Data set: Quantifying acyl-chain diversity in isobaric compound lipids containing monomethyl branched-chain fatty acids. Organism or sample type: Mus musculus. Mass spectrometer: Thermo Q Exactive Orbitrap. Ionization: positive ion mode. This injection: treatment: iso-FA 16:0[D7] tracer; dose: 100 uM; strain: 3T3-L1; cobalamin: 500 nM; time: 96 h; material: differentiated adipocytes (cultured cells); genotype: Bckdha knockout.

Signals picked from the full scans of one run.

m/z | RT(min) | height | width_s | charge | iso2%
829.7973 | 17.78 | 1.7e6 | 2 | 1 | -
792.7069 | 17.78 | 1.7e6 | 3 | 1 | -
836.7687 | 17.78 | 1.6e6 | 2 | 1 | -
796.7370 | 17.78 | 1.6e6 | 2 | 1 | -
857.8282 | 17.78 | 1.3e6 | 4 | 1 | -
834.7535 | 17.78 | 1.3e6 | 3 | 1 | -
862.7843 | 17.78 | 1.2e6 | 3 | 1 | -
855.8125 | 17.78 | 1.1e6 | 4 | - | -
827.7810 | 17.78 | 1.0e6 | 3 | - | -
864.7998 | 17.78 | 9.8e5 | 4 | 1 | -
827.7089 | 17.78 | 9.7e5 | 2 | 1 | -
831.8110 | 17.78 | 9.4e5 | 4 | - | -
853.7248 | 17.78 | 9.2e5 | 2 | 1 | -
808.7380 | 17.78 | 9.1e5 | 3 | 1 | -
825.6930 | 17.78 | 8.5e5 | 3 | 1 | -
902.8157 | 17.78 | 8.3e5 | 4 | 1 | -
904.8310 | 17.78 | 7.9e5 | 3 | 1 | -
872.7686 | 17.78 | 7.6e5 | 3 | 1 | -
896.7681 | 17.78 | 7.1e5 | 3 | - | -
855.7395 | 17.78 | 6.2e5 | 3 | 1 | -
717.5537 | 17.78 | 6.0e5 | 7 | 1 | 11
806.7227 | 17.78 | 5.7e5 | 4 | - | -
549.4877 | 17.78 | 5.5e5 | 4 | - | -
890.8156 | 17.78 | 5.2e5 | 3 | - | -
534.4512 | 17.78 | 4.8e5 | 40 | - | -
766.6912 | 17.78 | 4.7e5 | 3 | - | -
860.7685 | 17.78 | 4.7e5 | 4 | - | -
892.8311 | 17.78 | 4.2e5 | 4 | - | -
851.7109 | 17.78 | 4.2e5 | 2 | - | -
425.3619 | 17.78 | 3.8e5 | 26 | - | -
551.5031 | 17.78 | 3.7e5 | 4 | - | -
881.7553 | 17.78 | 3.5e5 | 4 | - | -
547.4718 | 17.78 | 3.3e5 | 10 | - | -
469.3282 | 17.80 | 1.7e6 | 41 | - | -
493.4073 | 17.80 | 1.2e6 | 236 | - | -
449.3599 | 17.81 | 1.2e6 | 7 | - | -
315.2525 | 17.81 | 5.7e5 | 8 | 1 | -
444.4041 | 17.81 | 4.3e5 | 8 | - | -
472.4355 | 17.83 | 2.1e6 | 7 | 1 | 5
859.6054 | 17.83 | 5.0e5 | 41 | 1 | 20
